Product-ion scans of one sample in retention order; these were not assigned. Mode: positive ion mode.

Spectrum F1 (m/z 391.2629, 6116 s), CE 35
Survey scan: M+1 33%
363.291  9999; 335.307  6484; 373.312  5810; 199.021  1692; 345.236  1284; 355.393  1219; 231.111  1130; 225.256  817; 203.179  811; 193.219  749; 171.118  741; 200.087  653; 307.226  639; 289.284  633; 159.084  574; 297.203  564; 259.222  560; 227.274  530; 197.150  529; 213.148  525; 183.054  522; 317.301  482; 299.238  445; 207.134  423; 293.262  422; 283.128  388; 251.222  387; 195.112  381

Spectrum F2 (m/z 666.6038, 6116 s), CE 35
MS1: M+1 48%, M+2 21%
648.604  9999; 647.833  5024; 487.434  3601; 446.274  3498; 556.409  2890; 395.478  2481; 373.740  2412; 610.304  2287; 649.671  1994; 652.446  1826; 650.878  1778; 311.253  1728; 607.338  1631; 623.285  1604; 577.103  1517; 455.708  1345; 638.443  1249; 595.692  1177; 621.559  1171; 459.425  1139; 536.136  1110; 423.255  1075; 406.331  1059; 307.280  977; 552.701  937; 426.374  937; 410.216  931; 620.428  865

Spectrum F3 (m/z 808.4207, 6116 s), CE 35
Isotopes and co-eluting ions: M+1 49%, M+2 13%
566.348  9999; 567.340  2436; 491.329  900; 733.450  754; 548.399  477; 790.489  459; 578.278  409; 388.299  356; 734.566  329; 501.456  313; 431.420  309; 630.472  291; 549.363  286; 534.372  231; 705.431  231; 492.434  212; 560.410  201

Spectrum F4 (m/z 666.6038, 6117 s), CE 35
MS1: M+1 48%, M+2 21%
648.923  9999; 649.694  8969; 569.950  4065; 547.562  3759; 596.981  3034; 650.631  2549; 635.417  2398; 438.351  2143; 493.524  2037; 281.098  2030; 607.429  1920; 625.418  1849; 582.980  1804; 457.280  1758; 417.819  1720; 413.722  1584; 553.100  1531; 623.488  1515; 269.310  1482; 191.157  1473; 406.369  1367; 557.215  1328; 385.186  1327; 289.139  1274; 410.244  1268; 382.882  1233; 631.509  1227; 551.064  1143

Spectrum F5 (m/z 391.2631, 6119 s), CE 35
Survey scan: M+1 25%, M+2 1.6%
363.229  9999; 335.376  6279; 373.350  6269; 199.062  1423; 355.391  1321; 345.376  1134; 231.043  1045; 225.101  868; 193.138  813; 159.105  757; 200.033  643; 171.103  605; 213.050  598; 271.126  582; 203.095  578; 289.292  554; 197.087  531; 317.296  444; 283.169  435; 297.201  422; 207.151  411; 293.324  410; 307.287  410; 299.336  408; 157.076  392; 227.187  385; 195.075  359; 331.341  346

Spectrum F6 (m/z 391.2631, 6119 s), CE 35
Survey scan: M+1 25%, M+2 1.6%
363.302  9999; 335.303  7392; 373.319  5297; 364.351  4797; 336.296  3706; 374.277  2783; 199.139  1649; 225.102  1203; 200.147  1183; 355.317  1160; 345.242  1141; 193.030  1116; 231.104  989; 213.225  834; 307.244  814; 159.133  809; 346.350  770; 197.201  757; 171.037  738; 203.074  686; 293.223  613; 356.419  580; 195.098  574; 201.227  538; 183.088  531; 271.232  531; 227.165  530; 289.219  527

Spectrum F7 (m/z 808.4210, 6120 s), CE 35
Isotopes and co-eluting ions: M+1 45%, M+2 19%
566.349  9999; 567.422  2307; 491.292  985; 733.430  798; 548.389  576; 578.301  499; 388.130  470; 790.534  462; 560.312  350; 431.378  329; 501.432  329; 549.331  314; 734.422  311; 534.470  298; 791.509  283; 630.294  249; 492.287  224; 405.411  220; 705.475  215

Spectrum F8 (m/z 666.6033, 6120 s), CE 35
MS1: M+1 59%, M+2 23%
649.492  9999; 650.308  2016; 623.557  1892; 631.357  1787; 437.536  1677; 337.125  1258; 397.144  1153; 523.392  1023; 497.526  936; 526.728  906; 621.444  898; 501.433  878; 489.960  866; 583.523  784; 639.620  743; 527.442  734; 435.519  710; 216.873  665; 297.185  656; 403.737  639; 411.072  617; 309.239  600; 578.691  600; 638.826  598; 510.780  550; 651.105  544; 643.427  533; 415.378  513

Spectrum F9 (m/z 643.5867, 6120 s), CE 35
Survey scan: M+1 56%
625.584  9999; 624.607  4885; 626.398  3215; 614.981  2309; 607.275  2095; 586.924  1921; 596.796  1885; 433.201  1664; 409.292  1363; 499.471  1294; 583.408  1251; 381.113  1186; 585.508  1169; 611.344  1092; 375.195  1024; 286.961  1005; 373.154  942; 471.392  903; 423.279  892; 555.695  824; 463.385  812; 613.943  803; 600.471  781; 514.557  774; 616.126  757; 359.050  740; 587.715  724; 253.001  711

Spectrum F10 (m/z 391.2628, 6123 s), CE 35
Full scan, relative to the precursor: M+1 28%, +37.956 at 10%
363.279  9999; 335.295  7040; 373.309  6298; 355.318  1344; 345.341  1265; 199.098  1089; 231.136  1017; 225.135  819; 193.167  796; 307.285  753; 159.139  745; 171.059  731; 203.144  629; 197.182  612; 200.153  598; 213.199  586; 195.058  582; 293.248  523; 289.184  520; 183.147  503; 317.296  473; 279.303  464; 299.348  437; 259.283  433; 283.153  410; 157.101  406; 297.280  403; 271.273  370

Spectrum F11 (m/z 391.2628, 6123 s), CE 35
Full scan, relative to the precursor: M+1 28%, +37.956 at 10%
363.289  9999; 335.255  9135; 364.258  7211; 373.304  5610; 336.325  4399; 374.333  4233; 199.137  2191; 225.162  1319; 231.048  1301; 200.153  1269; 345.327  1240; 193.100  1138; 307.259  1092; 355.304  1064; 356.346  981; 346.276  925; 171.165  918; 159.047  845; 213.212  801; 197.179  799; 203.186  773; 283.237  765; 183.102  671; 293.256  665; 271.218  626; 207.106  606; 259.206  585; 226.179  573

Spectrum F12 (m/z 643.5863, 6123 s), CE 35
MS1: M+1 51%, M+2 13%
625.541  9999; 624.732  9164; 626.425  8378; 597.793  2308; 598.833  2239; 555.095  2032; 373.172  1811; 432.435  1782; 491.302  1759; 583.556  1228; 596.862  1178; 607.387  1161; 612.594  1097; 627.600  1059; 391.359  1048; 474.404  1011; 614.541  993; 483.044  950; 428.313  948; 437.277  926; 500.491  895; 458.402  851; 599.633  842; 615.817  827; 451.776  810; 305.335  809; 433.484  798; 558.834  781

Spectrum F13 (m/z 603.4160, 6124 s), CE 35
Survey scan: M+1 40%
585.493  9999; 586.518  3117; 345.247  2252; 409.203  2095; 451.521  1814; 477.396  806; 286.193  754; 346.350  635; 450.897  607; 567.639  584; 452.366  550; 433.395  548; 425.462  512; 557.598  507; 568.528  494; 469.515  478; 449.435  464; 374.291  427; 389.360  398; 205.088  382; 410.411  345; 540.555  332; 388.312  329; 526.605  315; 543.623  284; 193.120  280; 421.496  270; 220.877  270

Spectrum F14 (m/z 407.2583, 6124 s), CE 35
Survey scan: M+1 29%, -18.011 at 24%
389.341  9999; 299.361  5937; 379.326  5815; 313.167  4201; 229.121  4006; 361.295  3034; 247.210  2724; 275.271  2181; 161.108  2084; 227.184  2060; 351.318  2060; 297.224  2049; 363.327  1924; 298.740  1860; 285.279  1642; 163.118  1614; 255.099  1498; 159.097  1321; 388.343  1252; 249.281  1251; 323.132  1188; 271.055  1182; 371.415  1141; 211.142  1085; 205.142  871; 337.418  861; 309.256  834; 261.125  818

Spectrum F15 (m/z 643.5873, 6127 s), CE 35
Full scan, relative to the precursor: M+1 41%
626.392  9999; 625.409  9120; 624.635  3049; 583.367  2015; 599.609  1748; 345.280  1396; 611.399  1394; 513.419  1359; 598.684  1317; 283.234  1265; 310.838  1208; 430.505  1202; 580.565  1177; 543.152  1172; 433.259  974; 429.289  956; 373.423  950; 597.682  927; 596.548  870; 399.214  867; 282.311  839; 527.270  828; 497.464  814; 514.459  803; 581.337  775; 468.888  769; 458.470  753; 582.259  732

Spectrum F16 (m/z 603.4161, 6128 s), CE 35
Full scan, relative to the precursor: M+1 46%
585.508  9999; 586.514  3911; 409.255  1994; 345.384  1252; 451.402  1089; 346.318  605; 374.317  560; 449.447  523; 568.518  500; 388.339  492; 526.444  450; 410.415  441; 477.289  435; 343.327  427; 484.729  406; 205.040  388; 286.194  385; 433.348  370; 290.356  368; 558.648  365; 567.531  350; 411.305  332; 469.494  330; 361.331  327; 328.293  315; 360.336  312; 425.375  300; 233.177  298

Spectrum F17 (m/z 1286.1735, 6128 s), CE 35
1182.667  9999; 937.095  9545; 1268.409  8959; 1214.870  8285; 959.157  5693; 913.646  4707; 628.976  4401; 1169.076  3823; 873.867  3796; 405.287  3725; 769.569  3276; 882.630  3266; 1240.829  2932; 886.943  2600; 469.181  2376; 1107.247  2376; 1153.128  2141

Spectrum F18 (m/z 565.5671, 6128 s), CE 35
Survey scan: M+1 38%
309.381  9999; 271.110  5175; 282.341  3415; 433.211  2939; 547.498  2807; 327.316  2527; 299.312  1990; 253.147  1384; 548.570  326; 529.450  251; 254.144  203

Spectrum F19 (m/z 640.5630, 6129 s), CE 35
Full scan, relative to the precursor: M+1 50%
621.584  9999; 389.313  8778; 622.671  4841; 611.561  4253; 406.970  4111; 371.413  3701; 369.262  2077; 390.362  1726; 612.227  1310; 406.296  1201; 249.151  1036; 612.841  995; 387.234  954; 388.331  804; 373.370  714; 594.885  680; 425.319  668; 372.366  654; 430.060  641; 580.596  639; 370.221  608; 341.268  532; 187.092  531; 287.286  528; 581.440  518; 594.157  512; 205.100  506; 604.609  480

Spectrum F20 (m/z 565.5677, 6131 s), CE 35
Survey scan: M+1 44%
309.364  9999; 281.332  8432; 547.471  4033; 271.069  3972; 310.371  3603; 282.279  3432; 253.088  2932; 327.405  2210; 299.323  2146; 433.260  1500; 548.489  838; 254.165  399; 313.269  307; 237.195  273; 311.125  254; 505.392  234; 537.507  203

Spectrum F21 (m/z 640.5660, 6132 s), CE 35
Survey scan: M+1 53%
621.618  9999; 389.295  5971; 611.623  4133; 406.879  4104; 622.565  3044; 371.224  2304; 612.677  1400; 387.258  1192; 390.304  1075; 369.270  1005; 594.711  830; 430.481  649; 373.343  508; 249.298  470; 407.832  459; 341.232  435; 593.444  386; 595.437  374; 388.190  361; 372.362  359; 577.206  352; 526.450  337; 457.333  332; 496.584  326; 623.533  302; 425.308  301; 414.123  284; 230.252  282

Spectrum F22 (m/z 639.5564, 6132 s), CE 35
621.670  9999; 620.825  5336; 371.282  4628; 611.658  4521; 389.468  4365; 407.039  4123; 369.339  2262; 575.558  1335; 388.783  1319; 603.541  1205; 411.373  997; 578.850  810; 373.302  739; 589.432  729; 467.294  713; 387.243  655; 581.684  611; 593.484  608; 525.332  587; 385.249  573; 592.520  570; 605.435  563; 200.972  538; 579.615  504; 557.517  494; 538.544  476; 361.389  473; 186.912  470

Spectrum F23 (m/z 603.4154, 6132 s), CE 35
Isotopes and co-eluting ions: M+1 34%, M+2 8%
585.513  9999; 586.550  2995; 409.315  1341; 451.459  954; 345.333  689; 567.506  659; 459.476  548; 477.375  546; 346.341  511; 452.405  510; 568.552  462; 388.287  450; 411.403  427; 526.507  374; 374.397  359; 498.551  354; 410.310  353; 425.494  347; 426.332  335; 360.301  333; 286.261  330; 540.633  326; 371.382  314; 557.639  299; 447.416  280; 333.401  274; 561.574  273; 478.546  269

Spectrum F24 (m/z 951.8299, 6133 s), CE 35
935.911  9999; 933.848  2514; 431.152  1924; 932.636  1460; 701.330  1323; 934.827  1119; 683.361  1064; 822.699  989; 893.729  878; 909.961  842; 905.873  794; 723.030  754; 697.445  717; 814.318  680; 446.793  650; 819.487  634; 693.700  600; 777.814  586; 521.481  559; 729.604  557; 427.318  546; 535.421  537; 641.674  509; 639.491  508; 489.521  506; 741.431  478; 571.115  476; 691.642  460

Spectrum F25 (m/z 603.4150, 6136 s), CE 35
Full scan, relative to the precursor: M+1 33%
585.527  9999; 584.464  2790; 459.396  1431; 451.372  1100; 425.318  943; 477.462  904; 426.283  876; 586.491  840; 566.725  656; 567.709  636; 526.561  563; 286.249  526; 543.468  509; 557.529  501; 400.453  501; 411.372  499; 307.292  496; 447.063  484; 449.542  472; 545.533  451; 409.421  436; 371.382  424; 374.217  378; 433.305  374; 393.328  354; 423.374  346; 274.177  333; 540.582  332

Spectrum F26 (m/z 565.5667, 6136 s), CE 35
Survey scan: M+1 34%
281.350  9999; 271.096  5742; 282.310  3342; 433.188  3073; 327.384  2417; 547.506  2214; 299.366  2095; 253.110  1191; 546.798  343; 548.526  305; 403.175  258; 529.422  224

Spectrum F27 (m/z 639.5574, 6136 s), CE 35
621.497  9999; 389.400  6191; 622.562  5107; 371.336  4130; 406.746  3667; 611.572  3425; 388.776  2507; 612.648  2247; 369.207  1976; 372.328  1396; 390.270  1335; 282.169  1311; 594.734  1224; 387.244  1041; 430.183  735; 453.497  591; 373.271  587; 189.064  559; 319.270  514; 408.247  479; 215.109  435; 187.097  413; 204.915  401; 577.379  400; 603.666  361; 243.068  342; 265.256  334; 201.048  322

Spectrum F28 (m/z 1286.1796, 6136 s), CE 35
1268.713  9999; 1059.681  5341; 551.218  3999; 839.551  3869; 1267.837  3017; 1111.702  2986; 1270.706  2605; 1088.263  2478; 515.305  2438; 1092.145  2396; 1014.047  2326; 1222.503  2196; 806.996  1843; 929.574  1698; 1107.694  1650; 1093.877  1645; 937.624  1249; 911.925  1083; 885.314  1060; 1249.739  995; 895.529  830; 493.541  805; 1156.249  710; 1195.867  551

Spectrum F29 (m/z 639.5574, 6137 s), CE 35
621.635  9999; 611.632  6415; 389.301  4028; 371.314  3454; 620.720  3271; 369.413  2479; 407.111  2225; 373.270  1224; 487.436  1023; 249.276  939; 607.427  820; 406.320  816; 341.190  695; 593.089  693; 575.145  655; 622.836  619; 579.487  564; 581.487  538; 391.236  518; 387.248  517; 467.357  468; 203.092  455; 283.284  451; 243.178  449; 201.164  439; 187.005  438; 191.062  438; 382.177  397

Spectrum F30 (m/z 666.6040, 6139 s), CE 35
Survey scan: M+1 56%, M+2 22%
648.758  9999; 649.724  5878; 651.820  4231; 647.742  3408; 492.516  3305; 317.327  2854; 446.063  2131; 189.093  1782; 658.365  1712; 278.062  1676; 508.811  1579; 338.308  1565; 336.074  1538; 599.296  1512; 536.538  1291; 299.068  1280; 610.552  1263; 324.893  1128; 539.809  1106; 609.559  1101; 339.193  1086; 462.333  1026; 630.542  942; 399.403  860; 592.845  854; 271.199  853; 621.141  763; 494.235  762

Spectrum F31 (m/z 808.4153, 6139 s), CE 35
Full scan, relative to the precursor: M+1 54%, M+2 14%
566.338  9999; 733.484  1072; 491.320  1046; 790.669  835; 613.603  607; 548.346  557; 431.502  466; 789.692  441; 705.474  419; 560.437  384; 388.297  350; 715.658  347; 630.252  320; 501.433  297; 419.342  261; 578.359  254; 403.380  245; 420.154  219; 318.170  216; 738.443  206; 764.815  201

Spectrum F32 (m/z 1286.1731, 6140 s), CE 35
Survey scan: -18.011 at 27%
1258.271  9999; 1236.145  8103; 1223.870  7377; 1169.881  6899; 954.465  6100; 1267.713  5351; 923.590  5070; 549.480  5045; 1025.747  5033; 1268.508  4487; 1192.840  4274; 1041.951  3739; 863.937  3207; 1014.174  2783; 1249.685  2780; 859.790  2556; 1225.815  2455; 811.582  2270; 1242.229  1946; 1100.016  1787; 1254.284  1570; 1128.036  1462

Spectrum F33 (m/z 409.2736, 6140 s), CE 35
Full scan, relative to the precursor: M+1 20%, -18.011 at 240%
391.270  9999; 351.373  1028; 243.099  775; 183.152  500; 215.165  391; 373.414  289; 377.253  274; 363.308  258; 392.263  252; 225.116  249; 195.110  235

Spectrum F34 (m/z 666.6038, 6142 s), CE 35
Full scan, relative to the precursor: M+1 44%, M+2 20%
648.819  9999; 647.841  7983; 459.525  5004; 649.832  3791; 460.425  3515; 639.487  3242; 608.707  2734; 414.838  2600; 532.594  2245; 635.646  2191; 463.383  2189; 373.436  2040; 483.694  1852; 469.919  1810; 372.402  1705; 566.266  1241; 606.069  1169; 554.394  1075; 634.556  1070; 337.295  956; 629.027  956; 568.824  823; 391.072  804; 583.744  798; 533.599  745; 534.340  735; 498.404  699; 405.172  680

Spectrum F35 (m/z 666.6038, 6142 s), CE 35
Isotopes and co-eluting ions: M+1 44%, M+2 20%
648.789  9999; 649.845  9887; 650.626  7123; 411.380  2910; 267.114  2846; 625.767  2438; 341.406  2401; 640.832  2001; 611.593  1871; 573.468  1844; 425.494  1777; 515.309  1712; 484.522  1620; 398.435  1451; 631.837  1387; 415.705  1377; 224.015  1369; 623.242  1340; 315.155  1246; 273.272  1226; 603.732  1181; 469.920  1152; 547.817  1143; 381.359  1140; 371.096  1130; 639.813  1044; 643.745  1011; 257.220  959

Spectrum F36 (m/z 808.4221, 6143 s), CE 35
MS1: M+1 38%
566.405  9999; 733.567  914; 491.464  817; 790.701  815; 613.481  749; 388.258  676; 789.759  657; 705.563  550; 548.398  542; 560.456  432; 578.156  384; 630.453  356; 381.974  337; 534.304  297; 329.198  290; 501.399  251; 738.599  247; 463.327  231; 764.741  229; 431.483  205

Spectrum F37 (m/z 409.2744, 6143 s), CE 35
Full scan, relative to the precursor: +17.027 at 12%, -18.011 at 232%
391.285  9999; 351.273  675; 243.195  625; 333.334  246; 191.139  242; 377.323  232; 392.199  218; 373.395  204

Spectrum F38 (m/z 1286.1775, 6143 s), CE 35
886.739  9999; 1227.285  7802; 1056.701  6562; 809.812  6347; 1103.430  6347; 1022.979  5444; 679.002  4970; 663.408  4816; 891.024  3308; 1210.158  3264; 1268.611  3247; 1236.765  3181; 1244.171  3156; 761.292  2995; 642.773  2827; 1270.191  2820; 1154.618  2646; 1173.137  1898; 1081.451  1703; 816.763  1523; 778.898  1261; 1041.098  716

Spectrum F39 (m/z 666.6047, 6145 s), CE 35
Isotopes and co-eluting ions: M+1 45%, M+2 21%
647.843  9999; 648.849  5146; 649.764  1925; 554.229  1723; 541.362  1404; 513.680  739; 372.355  625; 558.348  588; 630.746  544; 610.339  537; 412.309  532; 335.751  525; 548.795  503; 438.197  489; 594.798  481; 257.291  410; 506.453  397; 313.163  391; 512.815  379; 581.689  364; 567.516  342; 621.902  337; 413.198  332; 518.776  332; 460.355  330; 538.876  321; 463.190  307; 566.501  267

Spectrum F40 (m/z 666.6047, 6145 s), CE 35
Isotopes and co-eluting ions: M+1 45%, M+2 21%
649.749  9999; 648.925  7904; 503.175  1992; 625.685  1413; 607.263  1257; 639.651  1137; 609.423  1111; 415.414  1072; 361.363  1072; 511.219  973; 590.705  902; 497.691  897; 515.748  894; 579.581  871; 643.297  852; 481.336  791; 309.283  738; 502.326  732; 425.335  714; 523.197  688; 296.304  658; 650.464  625; 323.074  605; 569.927  565; 499.895  555; 423.322  541; 430.734  519; 441.457  513

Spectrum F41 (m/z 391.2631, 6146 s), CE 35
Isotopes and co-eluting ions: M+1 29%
363.271  9999; 373.272  8027; 335.365  5966; 348.330  5722; 345.322  1686; 199.158  1503; 333.298  1343; 355.342  1286; 236.271  1089; 231.215  1032; 159.052  1028; 235.183  988; 293.280  955; 193.079  905; 225.244  881; 349.380  829; 307.225  823; 203.178  820; 148.989  804; 289.228  695; 279.192  676; 200.195  667; 237.226  649; 283.207  573; 331.289  568; 317.324  561; 239.141  527; 171.101  504

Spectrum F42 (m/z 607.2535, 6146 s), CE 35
547.371  9999; 579.374  8769; 519.324  1422; 548.411  918; 580.419  857; 589.465  593; 588.663  467; 575.332  397; 487.345  365; 561.244  332; 533.306  305

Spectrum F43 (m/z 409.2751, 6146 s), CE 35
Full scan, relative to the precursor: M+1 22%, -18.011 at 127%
391.276  9999; 351.335  637; 243.174  441; 392.224  234; 377.201  225; 191.173  218; 277.113  213; 333.300  208

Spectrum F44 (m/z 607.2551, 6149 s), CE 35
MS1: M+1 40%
547.381  9999; 579.385  9882; 519.318  1450; 548.424  1228; 580.400  1159; 589.349  730; 561.364  422; 575.390  417; 487.364  373; 529.313  310; 588.411  272; 533.396  251

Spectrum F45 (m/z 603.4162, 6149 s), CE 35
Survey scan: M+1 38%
585.525  9999; 584.698  6103; 409.289  5859; 426.379  4096; 425.320  2069; 427.319  775; 545.591  748; 586.559  637; 345.283  624; 567.592  553; 542.435  503; 557.368  500; 529.377  482; 328.298  446; 558.460  422; 408.397  409; 543.519  395; 553.310  378; 515.509  376; 505.345  365; 295.802  364; 513.405  359; 528.535  352; 566.691  344; 575.542  333; 249.242  314; 571.473  294; 491.462  287

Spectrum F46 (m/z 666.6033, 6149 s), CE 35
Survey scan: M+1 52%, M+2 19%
648.780  9999; 649.534  3672; 625.731  3008; 437.491  2595; 341.041  2132; 651.193  1608; 456.991  1313; 594.616  1286; 337.127  1282; 646.951  1028; 610.082  974; 484.446  961; 593.764  959; 415.468  929; 224.225  861; 442.186  854; 311.254  779; 521.163  742; 629.483  680; 605.572  657; 525.501  654; 324.355  641; 547.446  621; 608.288  620; 511.258  606; 565.605  596; 404.423  558; 417.509  558

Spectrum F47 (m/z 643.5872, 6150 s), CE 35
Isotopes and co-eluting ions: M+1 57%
625.595  9999; 624.704  6367; 626.560  2988; 615.829  2898; 596.720  2522; 585.341  2191; 283.296  2013; 599.635  1764; 583.891  1651; 398.791  1621; 569.776  1539; 615.102  1390; 517.444  1380; 406.912  1133; 416.379  1118; 385.388  1097; 611.290  1085; 443.531  1049; 391.266  1034; 459.412  1021; 612.154  1001; 571.558  996; 202.968  914; 417.504  903; 329.304  877; 482.679  868; 598.503  856; 476.258  818

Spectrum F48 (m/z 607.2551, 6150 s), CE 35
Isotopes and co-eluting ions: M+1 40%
547.369  9999; 579.390  9101; 548.363  3828; 580.418  3735; 519.334  1484; 589.370  896; 520.423  577; 487.325  487; 575.367  437; 590.351  359; 529.265  304; 549.422  287; 561.436  278

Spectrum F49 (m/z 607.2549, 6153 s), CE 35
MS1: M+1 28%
547.341  9999; 579.391  9281; 519.382  1710; 580.339  1063; 548.496  1001; 589.436  687; 487.380  433; 588.665  428; 575.424  414; 561.330  256; 529.420  255; 533.381  235

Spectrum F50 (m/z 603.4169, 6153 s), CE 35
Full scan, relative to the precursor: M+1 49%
585.547  9999; 409.264  5488; 584.734  3725; 345.251  1069; 426.300  1033; 545.536  863; 567.415  822; 571.075  704; 425.094  535; 542.395  521; 574.625  405; 427.373  318; 397.336  315; 566.716  312; 556.723  301; 295.294  287; 559.599  269; 539.495  258; 502.674  248; 515.340  245; 543.487  244; 544.593  241; 529.401  238; 343.216  226; 407.373  222; 241.066  212; 473.363  201

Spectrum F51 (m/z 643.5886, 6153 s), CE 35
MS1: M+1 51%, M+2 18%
625.384  9999; 624.568  3672; 585.702  2585; 611.408  2223; 600.898  2016; 615.404  1920; 455.351  1360; 597.526  1312; 423.283  1235; 599.399  1221; 503.174  1180; 372.939  1166; 555.620  1157; 499.402  1053; 614.639  1041; 573.551  951; 301.181  936; 514.299  926; 421.312  808; 222.980  807; 362.301  807; 426.143  781; 584.032  781; 369.377  765; 541.672  746; 451.241  734; 219.119  720; 389.762  676

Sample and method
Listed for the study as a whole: Petroselinum crispum, blank sample
Acquired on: LTQ-FT (Thermo Fisher Scientific)
This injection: tissue: root; cultivar: Paramount; organism: Petroselinum crispum
Data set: LC-MS analysis of parsley
Accession: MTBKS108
